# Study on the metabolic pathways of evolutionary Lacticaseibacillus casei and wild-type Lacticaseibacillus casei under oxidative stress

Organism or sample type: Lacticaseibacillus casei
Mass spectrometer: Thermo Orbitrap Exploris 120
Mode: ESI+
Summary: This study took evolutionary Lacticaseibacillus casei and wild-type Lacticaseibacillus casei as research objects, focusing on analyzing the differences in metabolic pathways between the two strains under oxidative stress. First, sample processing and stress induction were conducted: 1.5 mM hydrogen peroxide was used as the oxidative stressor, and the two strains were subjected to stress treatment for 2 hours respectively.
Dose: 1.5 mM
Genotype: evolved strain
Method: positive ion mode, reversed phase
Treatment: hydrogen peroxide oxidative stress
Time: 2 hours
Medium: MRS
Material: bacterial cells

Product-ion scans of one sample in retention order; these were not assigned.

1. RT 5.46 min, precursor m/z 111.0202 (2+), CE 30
Product m/z,Rel. Int.
69.994,8
78.999,44
83.997,15
88.004,25
90.507,100
91.009,5
91.505,11
99.512,65
100.510,7
111.020,59
115.964,12
131.533,5
133.975,7
138.980,8

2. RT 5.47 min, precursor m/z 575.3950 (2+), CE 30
Product m/z,Rel. Int.
121.102,6
123.117,7
131.071,3
133.086,28
135.117,5
137.133,3
151.149,3
155.071,5
177.112,8
239.237,4
263.238,5
309.279,100
310.282,14
575.398,8

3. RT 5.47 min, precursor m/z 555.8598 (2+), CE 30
Product m/z,Rel. Int.
133.086,16
177.112,6
309.279,100
310.282,13
313.275,8
785.412,77
786.414,21
829.434,27
830.453,6
873.548,8
917.579,10
961.611,7
1093.688,10
1094.693,5

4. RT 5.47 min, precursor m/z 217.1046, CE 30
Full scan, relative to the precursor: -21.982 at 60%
Product m/z,Rel. Int.
64.892,2
135.927,3
176.952,2
217.105,100

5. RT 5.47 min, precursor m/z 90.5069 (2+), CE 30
Product m/z,Rel. Int.
44.049,100
44.766,3
55.743,3
75.299,3
83.216,3
88.506,3
109.939,3
112.559,3
119.484,3

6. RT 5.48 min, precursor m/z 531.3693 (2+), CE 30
Product m/z,Rel. Int.
111.044,4
121.101,3
125.060,2
133.086,27
135.117,4
155.070,6
173.081,2
175.095,2
177.111,7
226.923,2
265.254,2
309.279,100
310.282,20
459.326,3

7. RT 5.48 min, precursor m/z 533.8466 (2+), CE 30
Product m/z,Rel. Int.
121.101,4
133.086,25
135.117,4
177.112,8
309.279,100
310.283,21
741.387,43
742.392,11
785.406,20
786.409,6
829.527,4
873.551,5
917.584,7
1049.663,12

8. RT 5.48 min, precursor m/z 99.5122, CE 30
Product m/z,Rel. Int.
55.018,46
58.029,100
63.011,46
69.034,76
71.049,53
83.086,64

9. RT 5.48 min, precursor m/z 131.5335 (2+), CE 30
Product m/z,Rel. Int.
78.999,16
86.096,34
88.004,13
90.507,100
91.009,6
91.505,13
99.512,68
100.014,5
100.510,9
111.020,100
111.522,9
112.018,10
131.533,11
138.980,4

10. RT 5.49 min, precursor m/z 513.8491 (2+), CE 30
Product m/z,Rel. Int.
121.101,6
133.086,16
177.112,4
309.279,100
310.284,9
330.979,7
701.393,66
702.392,13
745.416,38
746.424,8
833.560,5
1005.632,7
1009.658,13
1010.662,5

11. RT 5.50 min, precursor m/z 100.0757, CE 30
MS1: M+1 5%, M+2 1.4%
Product m/z,Rel. Int.
59.060,2
100.076,100

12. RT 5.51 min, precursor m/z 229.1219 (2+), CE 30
Product m/z,Rel. Int.
55.054,11
57.070,37
69.070,21
83.086,14
109.101,11
115.964,11
116.972,9
117.959,12
118.967,22
130.159,100
140.000,9
141.983,16
141.995,17
156.138,10

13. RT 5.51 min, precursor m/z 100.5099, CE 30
Product m/z,Rel. Int.
59.060,100
60.044,14

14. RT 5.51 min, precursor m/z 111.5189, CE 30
Product m/z,Rel. Int.
42.034,26
69.994,13
70.992,5
78.999,100
79.997,36
83.997,36
84.994,10
88.004,53
89.002,24
91.009,13
93.002,7
98.000,9
98.998,4
100.014,11

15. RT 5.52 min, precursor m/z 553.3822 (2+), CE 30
Product m/z,Rel. Int.
121.101,3
131.071,2
133.086,29
135.116,2
155.070,6
173.081,2
175.096,3
177.112,7
239.149,3
247.244,2
309.279,100
310.281,14
496.267,2
497.272,5

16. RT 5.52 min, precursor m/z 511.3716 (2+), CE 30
Product m/z,Rel. Int.
109.101,3
121.101,5
133.086,34
135.117,4
177.112,12
265.253,3
309.279,100
310.283,13
339.288,5
697.364,20
741.386,12
829.528,4
873.550,3
1005.640,8

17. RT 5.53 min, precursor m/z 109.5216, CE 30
Product m/z,Rel. Int.
42.034,20
67.054,1
68.993,12
77.001,7
77.999,100
82.996,6
85.007,1
86.006,6
87.004,67
89.008,60
90.009,5
96.009,2
98.014,24
99.013,2

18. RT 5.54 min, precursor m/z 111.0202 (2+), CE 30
Product m/z,Rel. Int.
69.994,6
78.999,41
83.997,13
88.004,26
90.507,100
91.009,6
91.505,9
99.512,60
100.510,4
111.020,60
115.964,11
131.534,5
133.975,6
138.980,8

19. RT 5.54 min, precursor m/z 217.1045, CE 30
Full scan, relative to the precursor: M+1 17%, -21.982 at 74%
Product m/z,Rel. Int.
61.961,1
135.926,2
217.104,100

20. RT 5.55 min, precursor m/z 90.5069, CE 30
Product m/z,Rel. Int.
44.049,100
78.999,3

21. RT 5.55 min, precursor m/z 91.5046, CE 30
Product m/z,Rel. Int.
44.050,59
45.053,100
66.272,54

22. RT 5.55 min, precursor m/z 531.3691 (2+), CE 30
Product m/z,Rel. Int.
111.044,3
121.102,2
125.060,2
129.055,2
131.071,3
133.086,22
135.117,3
155.070,4
173.081,2
175.096,2
177.112,6
199.097,2
309.279,100
310.282,13

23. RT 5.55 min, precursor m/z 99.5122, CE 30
Product m/z,Rel. Int.
58.029,78
69.033,100
71.049,50
83.013,48

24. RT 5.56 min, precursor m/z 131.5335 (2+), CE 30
Product m/z,Rel. Int.
78.999,15
86.096,38
88.004,13
90.507,100
91.009,6
91.505,11
99.512,69
100.014,4
100.510,8
111.020,100
111.522,9
112.018,11
131.533,9
138.980,4

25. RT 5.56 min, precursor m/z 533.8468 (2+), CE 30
Product m/z,Rel. Int.
121.102,7
133.086,13
177.112,7
309.279,100
310.283,14
741.387,82
742.390,20
785.407,35
786.412,10
829.531,7
873.553,13
917.578,11
1049.661,17
1050.665,8

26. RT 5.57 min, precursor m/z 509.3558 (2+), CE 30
Product m/z,Rel. Int.
109.101,4
111.044,5
111.117,3
121.101,5
123.117,4
133.086,28
135.117,4
155.070,6
173.082,4
177.113,9
195.004,2
195.122,2
309.279,100
310.282,16

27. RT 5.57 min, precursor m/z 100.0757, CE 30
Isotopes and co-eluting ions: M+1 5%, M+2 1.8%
Product m/z,Rel. Int.
59.060,3
100.076,100

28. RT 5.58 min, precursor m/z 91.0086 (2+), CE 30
Product m/z,Rel. Int.
44.049,100
52.968,54
63.138,49
67.123,51
88.004,67
112.926,60

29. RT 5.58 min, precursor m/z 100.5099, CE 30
Product m/z,Rel. Int.
59.060,100
60.044,15

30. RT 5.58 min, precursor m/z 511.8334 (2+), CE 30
Product m/z,Rel. Int.
109.101,6
133.086,31
177.112,8
309.279,100
310.282,14
339.289,6
697.362,58
698.363,16
741.384,34
742.393,9
829.534,9
873.552,8
1005.634,28
1006.643,8

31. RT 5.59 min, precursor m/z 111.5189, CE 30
Product m/z,Rel. Int.
42.034,27
69.994,15
70.991,6
78.999,100
79.997,39
83.997,35
84.995,13
88.004,57
89.002,19
91.009,14
92.006,4
93.002,5
98.000,9
100.014,9

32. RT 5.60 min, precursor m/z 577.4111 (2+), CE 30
Product m/z,Rel. Int.
121.101,4
133.086,38
177.112,10
265.045,10
265.253,5
307.262,5
308.267,4
309.279,100
310.281,14
322.283,5
334.241,8
335.244,5
352.253,5
353.254,4

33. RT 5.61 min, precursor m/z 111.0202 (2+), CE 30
Product m/z,Rel. Int.
69.994,6
78.999,42
83.997,12
88.004,26
90.507,100
91.009,6
91.505,9
99.512,65
100.510,7
111.020,63
115.964,12
131.533,5
133.975,6
138.980,8

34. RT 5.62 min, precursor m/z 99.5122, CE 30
Product m/z,Rel. Int.
58.029,100
69.033,75
72.044,42
83.086,61

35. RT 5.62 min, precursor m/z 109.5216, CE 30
Product m/z,Rel. Int.
42.034,18
67.054,1
68.993,11
77.001,5
77.999,100
82.997,6
86.006,3
87.004,62
88.004,1
89.008,49
90.008,6
98.014,20
99.013,2
107.019,1

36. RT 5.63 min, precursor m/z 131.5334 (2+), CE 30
Product m/z,Rel. Int.
78.999,12
86.096,40
88.004,12
90.507,92
91.009,5
91.505,10
99.512,63
100.014,4
100.510,7
111.020,100
111.522,9
112.018,11
131.533,10
138.980,4

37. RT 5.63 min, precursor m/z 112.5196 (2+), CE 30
Product m/z,Rel. Int.
70.991,6
79.997,45
84.994,12
89.002,32
91.505,100
92.006,10
92.503,15
100.510,65
101.509,9
112.519,10
117.959,11
132.531,8
135.970,8
140.975,8

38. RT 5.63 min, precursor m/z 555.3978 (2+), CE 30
Product m/z,Rel. Int.
121.101,2
131.070,2
133.086,39
134.090,2
135.117,3
175.095,2
177.112,11
221.138,2
309.279,100
310.282,16
313.274,9
495.329,3
785.412,5
829.444,3

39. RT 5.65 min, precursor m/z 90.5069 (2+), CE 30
Product m/z,Rel. Int.
44.049,100
74.634,3
135.792,3
176.577,3

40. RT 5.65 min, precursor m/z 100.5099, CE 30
Product m/z,Rel. Int.
59.060,100
60.044,13

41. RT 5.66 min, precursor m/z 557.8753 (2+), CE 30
Product m/z,Rel. Int.
133.086,19
177.112,7
309.279,95
310.282,12
613.340,7
657.369,8
789.445,100
790.447,32
833.460,25
834.488,8
877.586,8
921.609,11
965.646,7
1097.717,8

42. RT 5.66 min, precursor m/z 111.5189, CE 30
Product m/z,Rel. Int.
42.034,27
69.994,12
70.992,4
78.999,100
79.997,48
83.997,35
84.994,13
88.004,57
89.002,23
91.009,10
93.002,6
98.000,10
98.997,5
100.014,7

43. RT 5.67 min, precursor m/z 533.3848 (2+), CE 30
Product m/z,Rel. Int.
121.101,4
131.071,2
133.086,34
135.117,4
149.133,3
175.097,2
177.112,11
195.003,4
226.935,3
309.279,100
310.282,16
533.381,7
741.385,8
785.417,5

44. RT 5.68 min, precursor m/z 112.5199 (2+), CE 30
Product m/z,Rel. Int.
79.997,46
84.994,11
89.002,33
91.505,100
92.006,10
92.503,15
100.510,68
101.011,8
101.508,10
112.519,11
117.959,12
132.531,7
135.970,8
140.975,9

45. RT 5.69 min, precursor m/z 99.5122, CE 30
Product m/z,Rel. Int.
54.015,35
58.029,81
69.033,100
72.044,42
82.065,50
83.085,89

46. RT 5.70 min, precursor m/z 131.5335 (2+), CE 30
Product m/z,Rel. Int.
69.994,4
78.999,13
86.096,40
88.004,13
90.507,86
91.009,6
91.505,10
99.512,60
100.014,4
100.510,7
111.020,100
111.522,8
112.018,11
131.533,11

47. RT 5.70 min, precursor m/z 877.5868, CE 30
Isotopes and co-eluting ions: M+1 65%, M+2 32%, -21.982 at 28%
Product m/z,Rel. Int.
133.086,1
877.585,100

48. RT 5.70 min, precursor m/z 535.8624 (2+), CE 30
Product m/z,Rel. Int.
133.086,12
135.117,6
309.279,100
310.281,17
569.314,6
745.417,100
746.421,27
789.440,38
790.445,13
833.557,7
877.584,10
921.613,7
1053.688,13
1054.694,7

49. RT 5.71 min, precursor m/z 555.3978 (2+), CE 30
Product m/z,Rel. Int.
121.101,3
131.071,3
133.086,35
135.117,2
175.097,1
177.112,10
221.139,1
265.252,1
309.279,100
309.345,1
310.282,15
313.275,7
785.412,3
829.451,1

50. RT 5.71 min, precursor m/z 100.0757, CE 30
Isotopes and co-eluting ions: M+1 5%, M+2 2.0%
Product m/z,Rel. Int.
59.060,3
100.076,100

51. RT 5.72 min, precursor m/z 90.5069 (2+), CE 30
Product m/z,Rel. Int.
44.049,100
56.856,2
63.242,2
72.203,2
95.385,2
96.850,2

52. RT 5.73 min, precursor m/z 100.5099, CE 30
Product m/z,Rel. Int.
59.060,100
60.044,14

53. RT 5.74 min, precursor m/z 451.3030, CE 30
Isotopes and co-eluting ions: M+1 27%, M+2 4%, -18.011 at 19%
Product m/z,Rel. Int.
171.063,4
173.078,100
174.082,1
451.303,46

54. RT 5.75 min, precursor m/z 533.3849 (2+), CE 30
Product m/z,Rel. Int.
121.101,3
123.117,4
131.071,2
133.086,38
134.089,2
135.117,4
137.132,3
149.133,2
175.096,2
177.112,11
247.241,2
279.232,11
309.279,100
310.282,17

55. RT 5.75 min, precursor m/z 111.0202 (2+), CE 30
Product m/z,Rel. Int.
69.994,7
78.999,43
83.997,12
88.004,27
90.507,100
91.009,6
91.505,9
99.512,60
100.510,5
111.020,67
115.964,12
131.533,6
133.975,5
138.980,8

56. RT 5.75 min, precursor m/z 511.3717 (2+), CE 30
Product m/z,Rel. Int.
109.101,4
121.102,2
131.070,3
133.086,42
134.089,2
135.117,3
175.097,3
177.112,12
221.138,3
265.253,3
309.279,100
310.282,15
339.289,4
697.365,4

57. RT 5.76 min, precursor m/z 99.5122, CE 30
Product m/z,Rel. Int.
58.029,86
58.033,32
69.033,100
83.085,49

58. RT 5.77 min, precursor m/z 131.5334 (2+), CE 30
Product m/z,Rel. Int.
78.999,12
86.096,48
88.004,12
90.507,76
91.009,4
91.505,9
99.512,60
100.014,4
100.510,6
111.020,100
111.522,9
112.018,11
131.533,12
138.980,3

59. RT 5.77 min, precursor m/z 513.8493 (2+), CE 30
Product m/z,Rel. Int.
133.086,12
255.210,11
256.214,16
274.225,9
309.279,91
310.282,15
701.392,100
702.396,23
745.417,49
746.420,15
833.560,6
877.581,8
1009.663,21
1010.669,10

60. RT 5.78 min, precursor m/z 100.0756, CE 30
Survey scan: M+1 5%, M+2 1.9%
Product m/z,Rel. Int.
59.060,3
100.076,100

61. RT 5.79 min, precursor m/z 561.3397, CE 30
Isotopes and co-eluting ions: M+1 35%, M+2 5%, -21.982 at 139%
Product m/z,Rel. Int.
81.070,1
87.044,1
89.060,1
95.085,1
133.086,1
309.278,1
561.339,100

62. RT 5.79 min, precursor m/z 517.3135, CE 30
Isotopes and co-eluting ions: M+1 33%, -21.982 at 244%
Product m/z,Rel. Int.
81.070,1
89.060,1
95.085,1
133.086,1
279.231,1
309.278,1
310.282,1
517.313,100

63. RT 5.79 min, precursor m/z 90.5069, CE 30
Product m/z,Rel. Int.
44.049,100
45.053,2

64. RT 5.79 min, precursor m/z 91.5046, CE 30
Product m/z,Rel. Int.
45.053,100
49.936,49
54.929,56

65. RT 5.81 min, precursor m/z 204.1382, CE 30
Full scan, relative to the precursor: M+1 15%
Product m/z,Rel. Int.
126.055,2
138.055,1
144.066,1
149.023,2
162.989,1
189.114,1
204.138,100

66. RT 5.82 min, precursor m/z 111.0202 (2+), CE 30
Product m/z,Rel. Int.
69.994,7
78.999,46
83.997,13
88.004,27
90.507,100
91.009,6
91.505,11
99.512,62
100.510,6
111.020,72
115.964,12
131.533,7
133.975,7
138.980,9

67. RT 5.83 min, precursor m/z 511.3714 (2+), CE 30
Product m/z,Rel. Int.
109.101,4
111.117,2
121.101,5
130.086,3
131.071,4
133.086,43
135.117,4
175.096,2
177.112,13
221.138,2
265.252,3
309.279,100
310.282,16
339.289,5

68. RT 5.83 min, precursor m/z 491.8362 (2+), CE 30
Product m/z,Rel. Int.
109.102,8
121.101,8
133.086,8
135.117,6
279.232,7
280.235,12
309.279,82
310.284,11
657.366,100
658.370,25
701.392,70
702.396,19
965.638,38
966.642,16

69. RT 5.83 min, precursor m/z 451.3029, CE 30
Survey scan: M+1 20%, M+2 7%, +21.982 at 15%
Product m/z,Rel. Int.
89.060,1
171.063,9
173.078,100
451.303,45

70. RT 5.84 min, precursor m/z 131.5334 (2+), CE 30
Product m/z,Rel. Int.
69.994,4
78.999,12
86.096,44
88.004,12
90.507,83
91.009,5
91.505,10
99.512,60
100.014,4
100.510,7
111.020,100
111.522,8
112.018,12
131.533,11

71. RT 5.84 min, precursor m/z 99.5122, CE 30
Product m/z,Rel. Int.
57.008,42
58.029,100
69.034,95
74.887,47

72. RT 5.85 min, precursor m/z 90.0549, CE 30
Product m/z,Rel. Int.
44.049,100
90.055,56

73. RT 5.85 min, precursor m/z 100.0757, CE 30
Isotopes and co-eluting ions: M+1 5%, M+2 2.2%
Product m/z,Rel. Int.
59.060,3
100.076,100

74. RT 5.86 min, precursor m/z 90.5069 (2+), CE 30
Product m/z,Rel. Int.
44.049,100
47.090,3
55.309,3
86.489,2

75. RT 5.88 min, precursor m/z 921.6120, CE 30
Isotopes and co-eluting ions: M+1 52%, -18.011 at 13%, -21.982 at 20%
Product m/z,Rel. Int.
102.403,5
921.611,100

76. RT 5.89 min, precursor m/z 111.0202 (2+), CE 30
Product m/z,Rel. Int.
69.994,6
78.999,38
79.997,5
83.997,11
88.004,24
90.507,100
91.505,12
99.512,56
100.510,6
111.020,65
115.964,12
131.533,5
133.975,7
138.980,8

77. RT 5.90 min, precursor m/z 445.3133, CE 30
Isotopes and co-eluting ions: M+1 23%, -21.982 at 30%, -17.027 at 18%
Product m/z,Rel. Int.
445.313,100

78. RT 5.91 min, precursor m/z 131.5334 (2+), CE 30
Product m/z,Rel. Int.
78.999,12
86.096,49
88.004,12
90.507,75
91.009,4
91.505,9
99.512,54
100.014,4
100.510,6
111.020,100
111.522,9
112.018,12
131.533,12
138.980,3

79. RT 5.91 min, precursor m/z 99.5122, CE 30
Product m/z,Rel. Int.
58.029,54
69.033,100
83.086,36

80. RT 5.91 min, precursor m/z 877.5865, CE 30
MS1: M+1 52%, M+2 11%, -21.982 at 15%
Product m/z,Rel. Int.
97.511,5
877.585,100

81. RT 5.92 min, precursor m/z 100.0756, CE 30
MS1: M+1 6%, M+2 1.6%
Product m/z,Rel. Int.
59.060,3
100.076,100

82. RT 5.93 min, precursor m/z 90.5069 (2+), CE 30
Product m/z,Rel. Int.
44.049,100
44.779,2
75.872,2
121.948,2
125.197,2
146.617,2

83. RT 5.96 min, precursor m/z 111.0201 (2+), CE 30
Product m/z,Rel. Int.
69.994,6
78.999,41
83.997,10
88.004,23
90.507,100
91.009,6
91.505,8
99.512,59
100.510,5
111.020,73
115.964,12
131.533,8
133.975,7
138.980,8

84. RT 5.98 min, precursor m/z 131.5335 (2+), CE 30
Product m/z,Rel. Int.
69.994,3
78.999,10
86.096,56
88.004,12
90.507,77
91.009,4
91.505,9
99.512,55
100.014,4
100.510,7
111.020,100
111.522,8
112.018,12
131.533,12

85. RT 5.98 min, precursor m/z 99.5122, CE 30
Product m/z,Rel. Int.
58.029,82
69.034,100
83.086,62

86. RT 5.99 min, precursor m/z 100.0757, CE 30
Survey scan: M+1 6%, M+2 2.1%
Product m/z,Rel. Int.
59.060,3
100.076,100

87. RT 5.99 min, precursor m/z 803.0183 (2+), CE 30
Product m/z,Rel. Int.
155.071,10
175.096,6
177.112,30
184.074,38
226.942,8
243.121,6
305.248,14
307.263,100
308.268,22
309.277,10
311.295,8
337.312,8
639.546,8
1287.708,11

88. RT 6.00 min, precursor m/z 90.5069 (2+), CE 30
Product m/z,Rel. Int.
44.049,100
45.053,4
55.284,2
61.064,2
72.081,2
78.992,2
99.350,2
180.647,2

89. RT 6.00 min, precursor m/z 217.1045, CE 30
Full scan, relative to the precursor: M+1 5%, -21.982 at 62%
Product m/z,Rel. Int.
64.058,1
135.926,2
172.223,1
217.104,100

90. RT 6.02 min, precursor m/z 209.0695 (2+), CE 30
Product m/z,Rel. Int.
57.070,78
117.959,12
123.489,7
132.494,18
144.002,24
153.008,13
164.515,17
196.974,14
219.990,100
220.993,10
253.037,9
261.017,24
276.053,50
317.079,10

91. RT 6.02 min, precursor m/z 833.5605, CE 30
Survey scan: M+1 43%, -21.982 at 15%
Product m/z,Rel. Int.
184.073,2
282.279,1
652.623,1
653.629,1
833.558,100
